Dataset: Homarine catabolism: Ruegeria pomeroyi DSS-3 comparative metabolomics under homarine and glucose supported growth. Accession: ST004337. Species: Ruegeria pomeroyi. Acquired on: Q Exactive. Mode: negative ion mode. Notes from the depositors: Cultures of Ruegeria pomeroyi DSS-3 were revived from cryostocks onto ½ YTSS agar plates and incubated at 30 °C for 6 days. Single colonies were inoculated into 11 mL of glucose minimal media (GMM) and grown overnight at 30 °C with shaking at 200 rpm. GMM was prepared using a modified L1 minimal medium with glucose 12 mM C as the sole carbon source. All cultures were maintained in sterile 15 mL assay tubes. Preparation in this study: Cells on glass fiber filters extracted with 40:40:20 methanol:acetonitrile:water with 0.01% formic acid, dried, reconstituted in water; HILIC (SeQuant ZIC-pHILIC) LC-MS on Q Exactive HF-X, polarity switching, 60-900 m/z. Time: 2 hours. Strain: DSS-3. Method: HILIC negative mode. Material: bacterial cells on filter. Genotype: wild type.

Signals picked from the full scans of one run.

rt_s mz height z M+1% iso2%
755 87.008 1.3e5 - - -
755 76.990 1.0e5 - - -
755 159.067 7.8e4 - - -
757 198.078 3.6e4 - - -
757 113.034 3.4e4 - - -
757 177.077 3.3e4 - - -
759 185.003 4.8e4 - - -
759 72.008 3.5e4 - - -
760 375.119 8.7e4 - - -
760 117.928 4.9e4 - - -
761 248.973 1.8e5 - - -
761 375.131 1.3e5 - - -
761 293.176 1.3e5 - - -
761 100.945 1.1e5 - - -
761 272.883 8.7e4 - - -
761 389.126 7.6e4 - - -
761 235.121 6.2e4 - - -
761 221.154 5.6e4 - - -
761 181.013 4.1e4 - - -
761 473.283 3.9e4 - - -
761 239.140 3.9e4 - - -
761 126.030 3.4e4 - - -
761 126.904 3.3e4 - - -
762 352.146 3.8e5 - - -
762 175.024 1.0e5 - - -
762 355.154 6.3e4 - - -
762 61.008 3.9e4 - - -
762 173.961 3.6e4 - - -
763 121.028 1.9e5 - - -
763 61.020 6.6e4 - - -
763 399.155 5.7e4 - - -
763 473.083 5.5e4 - - -
763 189.077 5.0e4 - - -
763 82.048 3.8e4 - - -
764 416.145 1.0e5 - - -
764 415.111 4.2e4 - - -
764 163.024 4.1e4 - - -
764 101.034 3.7e4 - - -
765 103.002 2.2e5 - - -
765 229.012 4.6e4 - - -
765 132.867 3.3e4 - - -
766 134.046 1.1e5 - - -
766 116.034 5.1e4 - - -
767 322.045 6.5e4 - - -
769 214.080 6.5e4 - - -
769 61.037 4.5e4 - - -
770 61.003 1.0e5 - - -
771 115.002 4.0e5 - - -
771 227.278 4.9e4 - - -
771 128.009 3.5e4 - - -
772 71.013 7.3e4 - - -
773 89.023 1.1e5 - - -
773 240.547 6.4e4 - - -
773 84.989 4.1e4 - - -
775 132.983 7.5e4 - - -
776 221.154 3.9e4 - - -
777 482.102 1.9e5 1 24 -
777 144.974 5.3e4 - - -
777 162.959 5.1e4 - - -
778 259.022 4.2e4 - - -
778 61.026 4.1e4 - - -
779 426.023 5.6e4 - - -
780 90.970 4.1e5 - - -
781 61.016 2.2e5 - - -
781 112.014 4.6e4 - - -
781 227.281 3.8e4 - - -
782 102.987 5.6e4 - - -
783 214.080 6.5e4 - - -
784 235.121 5.5e4 - - -
784 103.039 3.7e4 - - -
785 215.009 3.3e4 - - -
787 289.033 1.0e5 - - -
788 61.027 4.4e4 - - -
789 91.029 3.8e5 - - -
789 127.050 4.9e4 - - -
789 239.140 4.2e4 - - -
789 135.067 3.6e4 - - -
791 173.046 6.5e4 - - -
791 129.029 4.3e4 - - -
791 188.057 4.1e4 - - -
791 179.056 3.7e4 - - -
791 210.078 3.6e4 - - -
791 61.043 3.5e4 - - -
792 84.019 5.9e4 - - -
792 157.011 4.2e4 - - -
792 166.957 4.0e4 - - -
792 198.955 3.7e4 - - -
792 156.056 3.7e4 - - -
793 188.939 3.8e4 - - -
793 185.082 3.8e4 - - -
793 225.089 3.5e4 - - -
794 65.013 2.6e5 - - -
794 66.008 1.4e5 - - -
794 137.035 8.2e4 - - -
794 113.034 6.5e4 - - -
794 198.078 6.5e4 - - -
794 69.008 6.3e4 - - -
794 76.987 5.3e4 - - -
794 165.077 4.6e4 - - -
794 164.082 4.2e4 - - -
794 72.992 4.1e4 - - -
794 200.094 3.6e4 - - -
795 145.051 3.3e5 - - -
795 61.017 2.1e5 - - -
795 95.024 1.3e5 - - -
795 140.045 5.5e4 - - -
795 161.045 5.3e4 - - -
795 184.062 4.6e4 - - -
795 100.003 4.0e4 - - -
795 135.030 4.0e4 - - -
795 134.981 4.0e4 - - -
795 151.062 3.7e4 - - -
796 130.040 1.6e5 - - -
796 133.040 5.6e4 - - -
796 120.019 4.6e4 - - -
796 139.050 4.0e4 - - -
796 162.078 3.6e4 - - -
796 110.024 3.3e4 - - -
797 61.009 3.9e4 - - -
797 95.007 3.4e4 - - -
798 216.089 5.5e4 - - -
798 174.066 4.7e4 - - -
798 103.998 4.0e4 - - -
798 156.996 3.6e4 - - -
798 84.989 3.6e4 - - -
798 204.088 3.4e4 - - -
799 180.957 1.2e5 - - -
799 148.961 7.1e4 - - -
800 100.984 1.5e5 - - -
800 238.948 5.0e4 - - -
800 234.932 3.3e4 - - -
803 61.017 2.2e5 - - -
804 75.993 9.8e4 - - -
806 187.062 6.7e4 - - -
806 160.051 6.0e4 - - -
806 246.930 5.5e4 - - -
807 149.046 8.8e4 - - -
807 144.056 7.7e4 - - -
807 173.082 7.3e4 - - -
807 134.071 5.9e4 - - -
807 166.061 4.7e4 - - -
807 110.024 3.5e4 - - -
808 96.976 4.0e5 - - -
808 148.051 2.2e5 - - -
808 131.035 1.9e5 - - -
808 122.035 1.8e5 - - -
808 69.008 5.9e4 - - -
808 164.082 4.9e4 - - -
808 122.966 4.6e4 - - -
808 72.008 4.5e4 - - -
808 193.072 4.1e4 - - -
808 227.201 3.3e4 - - -
809 140.965 1.4e5 - - -
809 76.990 1.1e5 - - -
809 214.081 5.8e4 - - -
809 108.055 5.7e4 - - -
809 146.035 5.2e4 - - -
810 132.983 1.1e5 - - -
810 61.036 9.5e4 - - -
810 61.007 4.4e4 - - -
810 61.010 3.5e4 - - -
810 103.039 3.4e4 - - -
811 367.036 3.2e5 1 12 -
811 61.018 1.3e5 - - -
811 200.986 1.2e5 - - -
811 213.074 8.0e4 - - -
811 183.014 3.5e4 - - -
812 122.035 1.2e5 - - -
812 61.003 6.3e4 - - -
812 161.082 5.3e4 - - -
812 61.005 4.9e4 - - -
812 104.024 3.4e4 - - -
813 275.089 1.2e5 - - -
813 178.061 4.7e4 - - -
813 105.935 3.4e4 - - -
814 101.034 4.0e4 - - -
814 84.989 3.3e4 - - -
816 259.022 1.5e5 - - -
816 173.986 4.0e4 - - -
816 134.981 3.9e4 - - -
816 222.915 3.8e4 - - -
816 139.974 3.5e4 - - -
818 115.006 3.8e4 - - -
818 126.030 3.3e4 - - -
819 172.976 6.1e4 - - -
819 61.026 3.7e4 - - -
820 122.035 1.7e5 - - -
820 66.008 1.5e5 - - -
820 116.034 4.1e4 - - -
820 135.030 3.7e4 - - -
820 98.035 3.6e4 - - -
821 61.017 2.2e5 - - -
822 168.963 3.5e5 - - -
822 150.970 6.5e4 - - -
822 170.958 3.4e4 - - -
823 90.970 4.0e5 - - -
824 150.066 1.7e5 - - -
824 96.055 7.8e4 - - -
824 129.029 4.3e4 - - -
824 162.078 4.2e4 - - -
